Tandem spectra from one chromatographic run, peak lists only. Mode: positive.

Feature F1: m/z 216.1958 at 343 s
[86.0603 0.07]
[100.0758 0.17]
[135.1170 0.04]
[198.1490 0.15]
[198.1853 1.00]
[199.1887 0.18]
[216.1959 0.32]

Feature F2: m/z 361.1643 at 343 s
[157.1013 0.07]
[161.0961 0.07]
[166.1228 0.07]
[269.1533 0.08]
[297.1481 0.10]
[315.1587 0.11]
[325.1432 0.07]
[343.1537 0.17]
[344.1532 0.08]
[361.1632 1.00]

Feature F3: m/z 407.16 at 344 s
[297.1481 0.60]
[327.1581 0.93]
[343.1548 0.75]
[345.1696 0.61]
[371.1454 0.59]
[373.1292 0.57]
[373.1668 0.90]
[389.1559 1.00]
[390.1533 0.63]
[391.1797 0.82]

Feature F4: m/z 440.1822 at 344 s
[341.1399 0.54]
[341.1723 0.49]
[359.1469 0.78]
[359.1873 0.48]
[377.1595 0.73]
[387.1359 0.58]
[387.1854 0.68]
[405.1472 1.00]
[405.1927 0.58]
[423.1579 0.61]

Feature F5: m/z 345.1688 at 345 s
[107.0856 0.11]
[109.0651 0.10]
[145.1011 0.12]
[157.1014 0.15]
[299.1636 0.16]
[305.1360 0.14]
[311.1479 0.11]
[327.1589 0.21]
[328.1577 0.10]
[345.1699 1.00]

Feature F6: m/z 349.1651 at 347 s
[243.1387 0.21]
[257.1538 0.21]
[271.1330 0.18]
[285.1483 0.24]
[303.1582 0.31]
[313.1425 0.22]
[315.1588 0.19]
[331.1540 0.43]
[332.1520 0.20]
[349.1636 1.00]

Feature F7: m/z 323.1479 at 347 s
[119.0856 0.29]
[217.1225 0.29]
[259.1330 0.46]
[261.1484 0.28]
[277.1435 0.30]
[289.1436 0.40]
[305.1377 0.47]
[305.1746 0.31]
[307.1535 0.47]
[323.1476 1.00]

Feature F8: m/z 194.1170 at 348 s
[107.0491 0.05]
[107.0857 0.04]
[121.1011 0.03]
[135.0441 0.54]
[135.0806 0.03]
[135.1165 0.03]
[136.0476 0.06]
[149.0237 0.08]
[149.0959 0.04]
[194.1176 1.00]

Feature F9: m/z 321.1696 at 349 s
[159.1169 0.20]
[171.1171 0.20]
[201.1270 0.19]
[229.1214 0.22]
[257.1530 0.35]
[275.1626 0.20]
[285.1484 0.27]
[303.1586 0.37]
[304.1569 0.26]
[321.1688 1.00]

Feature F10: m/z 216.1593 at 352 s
[93.0700 0.06]
[97.0649 0.06]
[107.0856 0.08]
[135.1168 0.27]
[152.1435 0.23]
[153.1275 0.15]
[170.1541 0.09]
[180.1383 0.06]
[198.1489 1.00]
[199.1518 0.16]

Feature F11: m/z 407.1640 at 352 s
[297.1483 0.19]
[325.1431 0.18]
[327.1584 0.27]
[343.1544 0.23]
[345.1699 0.25]
[361.1657 0.18]
[373.1652 0.37]
[389.1549 0.25]
[391.1793 0.23]
[407.1672 1.00]

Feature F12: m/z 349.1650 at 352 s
[257.1534 0.18]
[285.1485 0.26]
[287.1638 0.14]
[303.1590 0.19]
[313.1429 0.14]
[315.1592 0.16]
[331.1540 0.33]
[332.1540 0.21]
[333.1699 0.21]
[349.1634 1.00]

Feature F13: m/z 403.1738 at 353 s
[89.0598 0.08]
[93.0698 0.07]
[109.0649 0.07]
[123.0804 0.07]
[159.0022 0.07]
[272.0496 0.07]
[339.1589 0.08]
[357.1695 0.08]
[385.1638 0.14]
[403.1732 1.00]

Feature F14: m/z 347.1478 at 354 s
[157.1017 0.15]
[241.1223 0.11]
[255.1383 0.12]
[283.1329 0.13]
[283.1640 0.13]
[301.1431 0.18]
[329.1374 0.24]
[329.1745 0.19]
[330.1735 0.13]
[347.1471 1.00]

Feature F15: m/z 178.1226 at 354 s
[91.0543 0.16]
[105.0700 0.03]
[119.0493 0.51]
[120.0525 0.05]
[133.1012 0.03]
[178.1228 1.00]

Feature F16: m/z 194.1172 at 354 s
[107.0493 0.05]
[107.0857 0.03]
[121.1015 0.03]
[135.0441 0.57]
[135.0803 0.03]
[136.0476 0.05]
[149.0960 0.02]
[177.0915 0.03]
[194.1176 1.00]

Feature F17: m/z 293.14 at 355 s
[119.0857 0.19]
[145.1012 0.17]
[159.1170 0.20]
[215.1069 0.17]
[229.1232 0.30]
[247.1329 0.37]
[248.1264 0.20]
[275.1280 0.34]
[276.1274 0.22]
[293.1367 1.00]

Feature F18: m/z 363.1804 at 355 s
[255.1388 0.18]
[299.1637 0.21]
[317.1390 0.16]
[317.1693 0.17]
[327.1583 0.16]
[345.1328 0.19]
[345.1705 0.38]
[346.1690 0.28]
[347.1498 0.25]
[363.1793 1.00]

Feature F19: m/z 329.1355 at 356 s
[109.1011 0.04]
[119.0858 0.04]
[124.0869 0.05]
[165.1135 0.04]
[207.1236 0.05]
[249.1488 0.05]
[277.1435 0.04]
[283.1693 0.04]
[295.1538 0.07]
[329.1362 1.00]

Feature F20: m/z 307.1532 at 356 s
[107.0855 0.16]
[119.0859 0.17]
[121.0645 0.18]
[145.1016 0.16]
[243.1375 0.22]
[261.1491 0.23]
[271.1327 0.16]
[289.1433 0.35]
[290.1405 0.16]
[307.1524 1.00]

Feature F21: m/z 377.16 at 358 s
[285.1485 0.14]
[313.1428 0.18]
[315.1588 0.16]
[331.1536 0.16]
[343.1542 0.11]
[359.1483 0.23]
[359.1869 0.13]
[360.1449 0.11]
[361.1654 0.14]
[377.1571 1.00]

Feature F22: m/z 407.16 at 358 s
[281.1546 0.55]
[297.1478 0.65]
[325.1428 0.51]
[327.1588 0.83]
[343.1540 0.79]
[345.1683 0.78]
[361.1627 0.68]
[373.1649 0.91]
[389.1559 1.00]
[391.1784 0.80]

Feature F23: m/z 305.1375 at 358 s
[75.0443 0.21]
[145.1013 0.21]
[157.1012 0.20]
[159.1173 0.18]
[241.1217 0.18]
[245.1530 0.21]
[287.1281 0.23]
[287.1635 0.35]
[288.1613 0.20]
[305.1364 1.00]

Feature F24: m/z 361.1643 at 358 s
[255.1381 0.08]
[297.1479 0.12]
[301.1423 0.07]
[315.1590 0.15]
[325.1436 0.06]
[343.1538 0.20]
[343.1919 0.07]
[344.1516 0.10]
[344.1885 0.06]
[361.1632 1.00]

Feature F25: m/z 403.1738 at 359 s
[107.0857 0.08]
[119.0857 0.07]
[123.0806 0.08]
[157.1015 0.08]
[159.0807 0.07]
[351.1441 0.07]
[369.1523 0.07]
[385.1658 0.15]
[386.1642 0.07]
[403.1737 1.00]

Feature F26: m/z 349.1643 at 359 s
[157.1020 0.20]
[243.1383 0.24]
[257.1536 0.25]
[285.1483 0.34]
[303.1579 0.31]
[313.1425 0.22]
[315.1587 0.22]
[331.1538 0.35]
[333.1692 0.39]
[349.1632 1.00]

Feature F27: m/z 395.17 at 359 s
[269.1532 0.32]
[297.1479 0.43]
[315.1586 0.59]
[331.1541 0.33]
[333.1698 0.40]
[343.1545 0.49]
[359.1488 0.30]
[361.1652 1.00]
[377.1590 0.40]
[379.1774 0.62]

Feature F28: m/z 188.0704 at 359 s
[130.0652 0.08]
[131.0730 0.11]
[132.0808 0.25]
[144.0808 0.08]
[159.0681 1.00]
[160.0759 0.44]
[161.0598 0.11]
[161.0793 0.07]
[170.0601 0.15]
[188.0707 0.77]

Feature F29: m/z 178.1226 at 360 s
[91.0543 0.14]
[94.0652 0.03]
[105.0699 0.06]
[119.0492 0.43]
[120.0526 0.04]
[122.0966 0.03]
[133.1010 0.03]
[178.1227 1.00]

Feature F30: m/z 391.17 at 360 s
[109.0649 0.07]
[123.0804 0.23]
[124.0891 0.10]
[149.0235 1.00]
[150.0270 0.08]
[167.0340 0.12]
[327.1585 0.07]
[373.1610 0.08]
[374.1633 0.06]
[391.1731 0.40]

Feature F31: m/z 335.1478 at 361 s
[145.1013 0.20]
[243.1381 0.18]
[271.1329 0.24]
[273.1480 0.19]
[289.1429 0.30]
[317.1375 0.32]
[317.1744 0.27]
[318.1733 0.20]
[319.1525 0.25]
[335.1472 1.00]

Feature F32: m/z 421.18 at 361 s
[107.0855 0.19]
[339.1571 0.22]
[341.1381 0.20]
[357.1702 0.30]
[387.1376 0.26]
[387.1866 0.22]
[403.1741 0.29]
[404.1722 0.22]
[405.1454 0.25]
[421.1844 1.00]

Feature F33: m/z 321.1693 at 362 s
[88.0394 0.32]
[157.1011 0.22]
[171.1171 0.22]
[257.1535 0.30]
[275.1635 0.24]
[285.1482 0.32]
[303.1215 0.22]
[303.1584 0.46]
[304.1570 0.25]
[321.1689 1.00]

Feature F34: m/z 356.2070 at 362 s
[107.0856 0.50]
[159.1174 0.45]
[247.1330 0.49]
[275.1266 0.56]
[293.1390 0.76]
[303.1585 0.62]
[321.1363 1.00]
[321.1669 0.99]
[339.1450 0.94]
[339.1811 0.43]

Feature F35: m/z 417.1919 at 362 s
[95.0494 0.15]
[109.0649 0.13]
[145.1011 0.14]
[169.1014 0.14]
[243.1705 0.19]
[365.1592 0.14]
[377.1584 0.19]
[395.0262 0.15]
[399.1834 0.22]
[417.1911 1.00]

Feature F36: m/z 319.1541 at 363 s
[84.0810 0.15]
[157.1014 0.17]
[185.1324 0.14]
[243.1199 0.15]
[255.1385 0.15]
[273.1484 0.21]
[301.1426 0.25]
[302.1430 0.15]
[302.1777 0.16]
[319.1532 1.00]

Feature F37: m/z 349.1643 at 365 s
[171.1170 0.18]
[243.1384 0.17]
[257.1540 0.17]
[285.1484 0.33]
[303.1583 0.25]
[315.1583 0.24]
[331.1537 0.34]
[331.1902 0.20]
[333.1700 0.22]
[349.1635 1.00]

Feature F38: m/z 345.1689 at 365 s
[107.0855 0.10]
[109.0650 0.08]
[157.1013 0.07]
[281.1530 0.08]
[299.1629 0.13]
[300.1642 0.07]
[305.1371 0.09]
[327.1587 0.19]
[328.1576 0.09]
[345.1694 1.00]

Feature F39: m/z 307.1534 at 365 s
[119.0856 0.16]
[159.1168 0.19]
[187.1122 0.16]
[201.1278 0.19]
[243.1382 0.24]
[261.1476 0.24]
[271.1328 0.16]
[289.1431 0.34]
[290.1420 0.19]
[307.1520 1.00]

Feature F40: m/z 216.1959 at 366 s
[100.0757 0.72]
[101.0790 0.04]
[198.1854 0.06]
[216.1959 1.00]

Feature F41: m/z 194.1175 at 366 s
[93.0699 0.02]
[107.0492 0.04]
[107.0856 0.02]
[121.1014 0.02]
[135.0441 0.52]
[135.0802 0.02]
[135.1169 0.03]
[136.0475 0.07]
[149.0962 0.03]
[194.1176 1.00]

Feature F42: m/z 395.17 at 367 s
[269.1529 0.41]
[297.1479 0.34]
[315.1586 0.84]
[331.1536 0.37]
[333.1697 0.66]
[343.1544 0.73]
[359.1485 0.34]
[361.1651 1.00]
[377.1587 0.47]
[379.1790 0.61]

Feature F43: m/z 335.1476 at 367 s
[229.1228 0.22]
[243.1386 0.23]
[271.1346 0.27]
[271.1674 0.24]
[273.1482 0.25]
[289.1430 0.36]
[317.1377 0.37]
[317.1743 0.24]
[319.1541 0.29]
[335.1466 1.00]

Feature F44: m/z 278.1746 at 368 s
[79.0545 0.10]
[81.0701 0.64]
[107.0857 0.14]
[109.0649 0.37]
[152.1072 0.10]
[170.1178 0.19]
[219.1387 0.14]
[261.1113 0.08]
[261.1484 0.13]
[278.1748 1.00]

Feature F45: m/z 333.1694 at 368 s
[107.0854 0.16]
[119.0856 0.17]
[121.1014 0.19]
[171.1165 0.21]
[227.1424 0.20]
[269.1536 0.25]
[287.1641 0.29]
[315.1588 0.54]
[316.1593 0.22]
[333.1685 1.00]

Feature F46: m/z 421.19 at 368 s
[341.1755 0.32]
[357.1704 0.31]
[359.1859 0.28]
[385.1620 0.23]
[387.1355 0.24]
[387.1851 0.34]
[403.1745 0.39]
[404.1685 0.32]
[405.1541 0.24]
[421.1845 1.00]

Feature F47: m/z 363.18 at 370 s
[171.1171 0.11]
[271.1696 0.13]
[299.1634 0.18]
[301.1436 0.11]
[317.1749 0.15]
[327.1593 0.20]
[345.1701 0.24]
[346.1704 0.13]
[347.1493 0.23]
[363.1790 1.00]

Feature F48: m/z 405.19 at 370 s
[145.1016 0.12]
[157.1014 0.11]
[325.1431 0.11]
[341.1767 0.15]
[359.1858 0.14]
[371.1479 0.12]
[387.1823 0.19]
[388.1770 0.16]
[389.1596 0.19]
[405.1895 1.00]

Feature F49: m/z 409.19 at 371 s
[257.1531 0.58]
[329.1430 0.76]
[329.1746 0.71]
[347.1488 0.82]
[357.1705 0.76]
[373.1632 0.60]
[375.1394 1.00]
[375.1861 0.80]
[391.1745 0.58]
[393.1496 0.84]

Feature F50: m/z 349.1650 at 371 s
[157.1015 0.24]
[222.1371 0.35]
[243.1383 0.24]
[285.1485 0.35]
[303.1588 0.30]
[313.1426 0.24]
[315.1592 0.24]
[331.1541 0.38]
[333.1694 0.24]
[349.1632 1.00]

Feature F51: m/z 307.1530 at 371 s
[107.0854 0.14]
[119.0857 0.15]
[145.1019 0.13]
[159.1169 0.14]
[201.1269 0.18]
[240.1957 0.15]
[243.1380 0.16]
[261.1487 0.15]
[289.1430 0.26]
[307.1521 1.00]

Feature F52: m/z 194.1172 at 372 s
[107.0492 0.05]
[107.0855 0.03]
[135.0441 0.57]
[135.1168 0.03]
[136.0474 0.07]
[149.0961 0.03]
[194.1176 1.00]

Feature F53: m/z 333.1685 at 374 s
[105.0700 0.15]
[133.1011 0.17]
[171.1169 0.15]
[185.1325 0.17]
[227.1434 0.17]
[269.1533 0.23]
[287.1641 0.23]
[315.1586 0.38]
[316.1575 0.25]
[333.1690 1.00]

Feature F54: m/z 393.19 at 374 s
[285.1485 0.27]
[313.1430 0.29]
[313.1793 0.27]
[331.1535 0.51]
[359.1492 0.53]
[359.1866 0.28]
[375.1807 0.44]
[376.1797 0.33]
[377.1597 0.65]
[393.1917 1.00]

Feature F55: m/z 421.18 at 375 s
[129.0546 0.33]
[239.1627 0.30]
[341.1753 0.27]
[357.1697 0.27]
[359.1878 0.30]
[387.1366 0.29]
[387.1860 0.30]
[403.1759 0.41]
[405.1464 0.27]
[421.1819 1.00]

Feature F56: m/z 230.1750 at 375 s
[95.0856 0.05]
[109.1013 0.95]
[110.1045 0.10]
[119.0856 0.09]
[137.0961 0.08]
[155.1068 0.37]
[156.1101 0.05]
[172.1333 0.52]
[173.1174 1.00]
[174.1207 0.14]

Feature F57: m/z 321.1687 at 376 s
[145.1010 0.19]
[157.1013 0.19]
[215.1434 0.19]
[243.1377 0.18]
[257.1532 0.33]
[285.1483 0.27]
[303.1586 0.40]
[304.1573 0.20]
[305.1378 0.21]
[321.1685 1.00]

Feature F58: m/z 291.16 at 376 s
[119.0857 0.15]
[145.1009 0.24]
[157.1015 0.16]
[159.1170 0.18]
[171.1171 0.15]
[185.1326 0.18]
[213.1271 0.16]
[245.1536 0.21]
[273.1482 0.27]
[291.1572 1.00]

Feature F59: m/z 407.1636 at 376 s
[145.1014 0.21]
[315.1587 0.20]
[327.1586 0.32]
[343.1522 0.25]
[345.1699 0.26]
[373.1656 0.45]
[389.1516 0.24]
[389.1974 0.20]
[391.1755 0.41]
[407.1665 1.00]

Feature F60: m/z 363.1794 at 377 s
[81.0701 0.24]
[257.1542 0.16]
[271.1701 0.16]
[299.1635 0.22]
[317.1743 0.16]
[327.1576 0.19]
[345.1706 0.30]
[346.1690 0.20]
[347.1484 0.20]
[363.1791 1.00]

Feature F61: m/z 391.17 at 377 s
[149.0236 1.00]
[150.0269 0.10]
[167.0344 0.10]
[257.1283 0.10]
[327.1595 0.05]
[345.1704 0.06]
[355.1543 0.05]
[357.1713 0.05]
[373.1644 0.09]
[391.1744 0.36]

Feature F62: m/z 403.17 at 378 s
[95.0491 0.07]
[107.0857 0.08]
[145.1014 0.08]
[157.1015 0.07]
[161.0961 0.07]
[339.1599 0.08]
[357.1693 0.07]
[363.1787 0.08]
[385.1637 0.11]
[403.1731 1.00]

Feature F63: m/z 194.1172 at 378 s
[107.0493 0.05]
[107.0856 0.02]
[121.1013 0.03]
[135.0441 0.54]
[135.0802 0.02]
[135.1166 0.04]
[136.0475 0.06]
[149.0969 0.02]
[194.1176 1.00]

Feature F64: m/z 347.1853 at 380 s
[119.0853 0.12]
[157.1014 0.14]
[213.1271 0.12]
[283.1683 0.16]
[301.1425 0.13]
[301.1790 0.20]
[329.1378 0.16]
[329.1743 0.32]
[330.1733 0.15]
[347.1841 1.00]

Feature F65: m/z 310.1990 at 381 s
[107.0858 0.12]
[121.1012 0.12]
[133.1008 0.13]
[140.0378 0.21]
[229.1229 0.14]
[247.1321 0.14]
[275.1307 0.14]
[275.1603 0.12]
[293.1368 0.25]
[310.1975 1.00]

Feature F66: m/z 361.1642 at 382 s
[157.1013 0.10]
[269.1531 0.10]
[297.1476 0.10]
[299.1628 0.10]
[315.1577 0.19]
[343.1532 0.19]
[343.1910 0.10]
[344.1537 0.09]
[345.1694 0.09]
[361.1625 1.00]

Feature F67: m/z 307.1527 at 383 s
[101.0598 0.57]
[119.0857 0.21]
[133.1010 0.21]
[159.1168 0.23]
[171.1166 0.21]
[201.1271 0.28]
[243.1370 0.29]
[261.1478 0.34]
[289.1426 0.37]
[307.1522 1.00]

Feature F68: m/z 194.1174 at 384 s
[107.0491 0.05]
[135.0440 0.56]
[135.0797 0.02]
[135.1165 0.03]
[136.0474 0.06]
[137.0598 0.03]
[149.0962 0.02]
[194.1175 1.00]

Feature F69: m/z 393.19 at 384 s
[107.0857 0.27]
[109.0649 0.30]
[313.1430 0.36]
[331.1538 0.47]
[357.1682 0.28]
[359.1472 0.52]
[375.1812 0.35]
[376.1799 0.28]
[377.1577 0.57]
[393.1890 1.00]

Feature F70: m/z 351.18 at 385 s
[133.1015 0.37]
[185.1321 0.37]
[243.1385 0.38]
[287.1647 0.40]
[289.1434 0.54]
[317.1381 0.67]
[317.1748 0.53]
[333.1696 0.56]
[335.1484 0.78]
[351.1785 1.00]

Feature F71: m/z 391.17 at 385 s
[149.0235 1.00]
[150.0270 0.10]
[167.0344 0.11]
[327.1582 0.05]
[329.1744 0.06]
[357.1698 0.05]
[373.1637 0.07]
[374.1641 0.05]
[375.1810 0.05]
[391.1719 0.28]

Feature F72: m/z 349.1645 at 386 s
[243.1375 0.16]
[257.1530 0.16]
[285.1478 0.31]
[303.1585 0.26]
[313.1427 0.17]
[315.1584 0.24]
[331.1535 0.32]
[331.1896 0.17]
[333.1700 0.28]
[349.1627 1.00]

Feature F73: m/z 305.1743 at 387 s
[109.0647 0.24]
[145.1013 0.31]
[157.1018 0.31]
[159.1169 0.31]
[171.1172 0.28]
[185.1322 0.24]
[259.1328 0.26]
[259.1690 0.24]
[287.1638 0.46]
[305.1737 1.00]

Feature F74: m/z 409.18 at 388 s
[329.1371 0.61]
[329.1745 0.82]
[347.1497 0.61]
[347.1867 0.75]
[357.1695 0.73]
[375.1387 0.74]
[375.1830 1.00]
[393.1482 0.75]
[393.1994 0.61]
[409.1790 0.76]

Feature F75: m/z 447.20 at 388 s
[93.0700 0.20]
[109.0649 0.24]
[114.0914 0.24]
[119.0855 0.23]
[145.1017 0.19]
[157.1012 0.18]
[215.1067 0.17]
[413.1583 0.18]
[429.1923 0.27]
[447.1991 1.00]

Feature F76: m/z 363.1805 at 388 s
[171.1172 0.17]
[257.1531 0.18]
[299.1637 0.27]
[317.1742 0.19]
[327.1580 0.24]
[329.1730 0.18]
[345.1698 0.33]
[346.1663 0.19]
[347.1478 0.24]
[363.1788 1.00]

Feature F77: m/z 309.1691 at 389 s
[107.0853 0.52]
[145.1012 0.63]
[159.1168 0.52]
[185.1320 0.53]
[217.0858 0.48]
[227.1436 0.49]
[245.1532 0.72]
[273.1479 0.96]
[291.1585 0.75]
[309.1675 1.00]

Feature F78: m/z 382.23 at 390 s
[273.1487 0.51]
[301.1426 0.94]
[301.1789 0.58]
[319.1535 0.87]
[319.1904 0.45]
[329.1434 0.53]
[329.1713 0.64]
[347.1482 1.00]
[347.1861 0.72]
[365.1580 1.00]

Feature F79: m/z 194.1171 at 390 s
[107.0490 0.06]
[107.0856 0.02]
[121.1009 0.02]
[135.0440 0.58]
[135.1169 0.04]
[136.0474 0.06]
[194.1175 1.00]

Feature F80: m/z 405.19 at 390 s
[119.0853 0.13]
[323.1642 0.13]
[341.1752 0.16]
[343.1898 0.13]
[360.1848 0.12]
[369.1680 0.12]
[387.1799 0.24]
[388.1809 0.12]
[389.1590 0.12]
[405.1892 1.00]

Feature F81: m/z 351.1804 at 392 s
[271.1326 0.56]
[271.1680 0.40]
[287.1640 0.43]
[289.1431 0.55]
[317.1379 0.40]
[317.1747 0.59]
[333.1695 0.47]
[335.1486 0.79]
[335.1854 0.56]
[351.1789 1.00]

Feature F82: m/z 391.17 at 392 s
[107.0854 0.04]
[135.0802 0.04]
[149.0234 1.00]
[150.0269 0.08]
[167.0338 0.11]
[345.1702 0.05]
[373.1632 0.04]
[373.2010 0.04]
[375.1860 0.06]
[391.1722 0.28]

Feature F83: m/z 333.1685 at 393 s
[107.0856 0.20]
[109.1011 0.27]
[119.0860 0.15]
[171.1162 0.15]
[239.1647 0.14]
[269.1531 0.23]
[287.1634 0.24]
[293.0892 0.14]
[315.1584 0.32]
[333.1679 1.00]

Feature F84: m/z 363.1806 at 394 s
[299.1629 0.28]
[301.1419 0.23]
[317.1746 0.21]
[327.1587 0.24]
[329.1748 0.21]
[345.1689 0.40]
[346.1653 0.18]
[347.1497 0.30]
[347.1841 0.30]
[363.1782 1.00]

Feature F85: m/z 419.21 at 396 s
[131.0862 0.19]
[145.1016 0.19]
[159.1172 0.17]
[295.1704 0.17]
[339.1607 0.18]
[397.0219 0.23]
[401.1589 0.26]
[401.1967 0.22]
[403.1750 0.20]
[419.2131 1.00]

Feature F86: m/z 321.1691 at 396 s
[107.0853 0.21]
[133.1010 0.17]
[187.1481 0.16]
[215.1437 0.20]
[243.1374 0.16]
[257.1526 0.23]
[275.1638 0.28]
[285.1472 0.18]
[303.1580 0.36]
[321.1679 1.00]

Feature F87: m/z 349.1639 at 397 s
[107.0855 0.24]
[257.1538 0.26]
[285.1480 0.34]
[303.1585 0.27]
[313.1432 0.26]
[315.1582 0.29]
[331.1539 0.40]
[331.1898 0.25]
[333.1699 0.39]
[349.1620 1.00]

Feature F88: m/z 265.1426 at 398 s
[87.0441 1.00]
[119.0855 0.20]
[145.1012 0.18]
[191.0703 0.95]
[201.1272 0.20]
[219.1382 0.22]
[229.1219 0.25]
[233.9413 0.25]
[247.1318 0.52]
[265.1423 0.58]

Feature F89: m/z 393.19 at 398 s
[135.0805 0.22]
[313.1425 0.25]
[313.1794 0.22]
[331.1547 0.25]
[331.1894 0.22]
[357.1705 0.27]
[359.1483 0.33]
[375.1767 0.25]
[377.1594 0.47]
[393.1868 1.00]

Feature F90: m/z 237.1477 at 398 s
[107.0854 0.07]
[119.0855 0.07]
[133.1013 0.07]
[135.0804 0.08]
[159.1171 0.28]
[163.0756 0.11]
[177.1274 0.09]
[181.0860 0.15]
[219.1376 0.18]
[237.1485 1.00]

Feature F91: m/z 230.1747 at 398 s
[81.0701 0.07]
[83.0857 0.07]
[93.0701 0.06]
[107.0855 0.07]
[149.1326 0.19]
[166.1591 0.26]
[167.1429 0.10]
[184.1700 0.07]
[212.1645 1.00]
[213.1677 0.19]

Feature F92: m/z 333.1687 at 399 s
[107.0856 0.19]
[119.0854 0.15]
[171.1168 0.16]
[255.1381 0.14]
[269.1538 0.21]
[287.1638 0.23]
[315.1582 0.31]
[315.1960 0.14]
[316.1574 0.20]
[333.1678 1.00]

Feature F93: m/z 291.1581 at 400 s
[107.0858 0.20]
[145.1015 0.19]
[159.1170 0.21]
[171.1171 0.22]
[227.1429 0.28]
[231.1386 0.19]
[245.1535 0.23]
[273.1486 0.30]
[273.1846 0.21]
[291.1571 1.00]

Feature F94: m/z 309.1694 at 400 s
[119.0854 0.40]
[121.1011 0.36]
[245.1541 0.41]
[247.1314 0.41]
[265.1437 0.29]
[273.1482 0.30]
[291.1576 0.43]
[292.1576 0.33]
[293.1384 0.32]
[309.1674 1.00]

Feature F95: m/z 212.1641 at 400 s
[81.0701 0.29]
[83.0857 0.34]
[93.0700 0.30]
[97.0649 0.15]
[107.0856 0.24]
[121.1012 0.20]
[149.1326 0.67]
[166.1592 0.80]
[167.1431 0.21]
[212.1646 1.00]

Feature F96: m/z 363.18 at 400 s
[81.0700 0.23]
[271.1685 0.19]
[299.1635 0.22]
[327.1576 0.18]
[329.1750 0.18]
[345.1694 0.42]
[346.1679 0.19]
[347.1487 0.28]
[347.1857 0.20]
[363.1789 1.00]

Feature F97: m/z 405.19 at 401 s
[107.0858 0.14]
[157.1011 0.14]
[323.1636 0.14]
[341.1750 0.19]
[359.1861 0.14]
[371.1892 0.21]
[387.1776 0.19]
[388.1807 0.15]
[389.1568 0.13]
[405.1909 1.00]

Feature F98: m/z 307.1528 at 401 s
[83.0493 0.30]
[109.0648 0.30]
[145.1015 0.36]
[151.0755 0.53]
[159.1173 0.30]
[189.1273 0.30]
[261.1476 0.27]
[289.1427 0.33]
[289.1800 0.28]
[307.1522 1.00]

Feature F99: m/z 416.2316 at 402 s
[105.0700 0.20]
[122.0968 0.05]
[148.0759 0.11]
[252.1384 1.00]
[253.1419 0.21]
[269.1652 0.16]
[270.1683 0.04]
[399.2139 0.11]

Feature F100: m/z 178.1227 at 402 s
[91.0543 0.14]
[119.0493 0.47]
[120.0526 0.05]
[133.1012 0.03]
[178.1228 1.00]

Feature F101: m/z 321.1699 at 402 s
[107.0856 0.15]
[133.1009 0.19]
[215.1440 0.16]
[257.1534 0.29]
[275.1640 0.27]
[285.1482 0.25]
[303.1583 0.45]
[304.1587 0.22]
[305.1383 0.20]
[321.1683 1.00]

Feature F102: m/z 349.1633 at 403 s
[157.1010 0.22]
[171.1172 0.24]
[285.1479 0.32]
[287.1644 0.23]
[303.1589 0.27]
[315.1588 0.28]
[331.1537 0.32]
[331.1896 0.21]
[333.1701 0.39]
[349.1610 1.00]

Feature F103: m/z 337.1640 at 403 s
[213.1275 0.31]
[257.1544 0.35]
[273.1484 0.39]
[275.1635 0.33]
[301.1422 0.30]
[303.1588 0.52]
[315.1165 0.66]
[319.1531 0.46]
[321.1692 0.64]
[337.1626 1.00]

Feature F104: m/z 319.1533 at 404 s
[107.0855 0.17]
[131.0856 0.14]
[157.1013 0.17]
[171.1167 0.16]
[213.1282 0.18]
[255.1376 0.16]
[273.1492 0.18]
[301.1422 0.25]
[301.1798 0.18]
[319.1528 1.00]

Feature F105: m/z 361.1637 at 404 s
[105.0699 0.09]
[171.1167 0.12]
[269.1524 0.10]
[297.1473 0.14]
[315.1586 0.09]
[325.1417 0.08]
[343.1536 0.15]
[343.1907 0.11]
[345.1700 0.16]
[361.1622 1.00]

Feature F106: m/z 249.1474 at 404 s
[95.0493 0.14]
[119.0857 0.17]
[145.1014 0.17]
[161.0962 0.14]
[185.1328 0.14]
[189.1278 0.16]
[203.1434 0.21]
[207.1384 0.14]
[231.1377 0.27]
[249.1473 1.00]

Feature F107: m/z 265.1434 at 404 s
[87.0442 0.39]
[135.0809 0.17]
[159.1174 0.21]
[187.1116 0.17]
[191.0703 1.00]
[192.0738 0.17]
[219.1386 0.17]
[229.1224 0.28]
[247.1328 0.68]
[265.1427 0.61]

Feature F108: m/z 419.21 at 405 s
[95.0493 0.22]
[157.1015 0.19]
[355.1917 0.22]
[357.1699 0.20]
[385.1660 0.22]
[397.0233 0.20]
[401.1579 0.22]
[401.1981 0.23]
[403.1756 0.24]
[419.2099 1.00]

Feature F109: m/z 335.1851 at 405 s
[107.0856 0.32]
[119.0857 0.25]
[145.1013 0.25]
[159.1163 0.26]
[289.1433 0.26]
[299.1636 0.29]
[301.1427 0.35]
[317.1743 0.42]
[319.1538 0.29]
[335.1838 1.00]

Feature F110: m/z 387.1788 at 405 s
[95.0855 0.09]
[107.0854 0.07]
[119.0855 0.06]
[133.1011 0.07]
[149.0960 0.06]
[159.1167 0.06]
[347.1454 0.06]
[347.1837 0.06]
[369.1696 0.08]
[387.1785 1.00]

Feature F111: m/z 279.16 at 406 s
[93.0702 0.41]
[109.0649 0.44]
[119.0855 0.47]
[145.1015 0.47]
[149.0235 0.72]
[173.1325 0.58]
[215.1423 0.45]
[219.1380 0.61]
[233.1168 0.44]
[261.1474 1.00]

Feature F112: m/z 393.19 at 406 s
[109.0650 0.28]
[313.1427 0.24]
[329.1740 0.27]
[331.1532 0.33]
[359.1487 0.42]
[359.1868 0.25]
[375.1819 0.36]
[377.1586 0.38]
[377.1980 0.24]
[393.1888 1.00]

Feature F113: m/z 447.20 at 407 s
[95.0488 0.18]
[107.0855 0.13]
[119.0855 0.27]
[121.1014 0.25]
[135.0802 0.23]
[145.1014 0.14]
[149.0965 0.22]
[173.0959 0.22]
[187.1117 0.14]
[447.1975 1.00]

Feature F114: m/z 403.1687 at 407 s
[81.0703 0.09]
[95.0492 0.09]
[107.0856 0.09]
[119.0856 0.11]
[341.1738 0.11]
[357.1693 0.08]
[363.1795 0.08]
[385.1629 0.13]
[385.2031 0.13]
[403.1728 1.00]

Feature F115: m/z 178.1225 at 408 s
[91.0543 0.14]
[119.0492 0.48]
[120.0525 0.05]
[133.1011 0.03]
[178.1226 1.00]

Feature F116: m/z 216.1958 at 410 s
[81.0700 0.36]
[83.0857 0.51]
[95.0856 0.24]
[97.1012 0.49]
[107.0856 0.36]
[111.0803 0.22]
[121.1012 0.26]
[163.1482 1.00]
[181.1586 0.51]
[198.1852 0.27]

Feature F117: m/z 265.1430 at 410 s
[87.0442 0.26]
[175.0012 0.15]
[187.1120 0.21]
[189.0909 0.14]
[191.0703 1.00]
[209.0816 0.15]
[229.1221 0.25]
[247.1327 0.56]
[249.1485 0.19]
[265.1418 0.50]

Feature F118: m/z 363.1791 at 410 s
[171.1167 0.19]
[257.1531 0.19]
[299.1635 0.37]
[317.1750 0.19]
[327.1581 0.26]
[329.1748 0.23]
[345.1689 0.45]
[347.1485 0.22]
[347.1859 0.32]
[363.1782 1.00]

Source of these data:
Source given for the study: environmental samples
Acquired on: Q Exactive
Preparation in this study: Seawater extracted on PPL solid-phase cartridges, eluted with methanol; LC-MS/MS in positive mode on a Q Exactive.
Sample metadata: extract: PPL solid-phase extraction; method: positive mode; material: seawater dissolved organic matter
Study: Marine DOM Hawaii K-Bay Survey
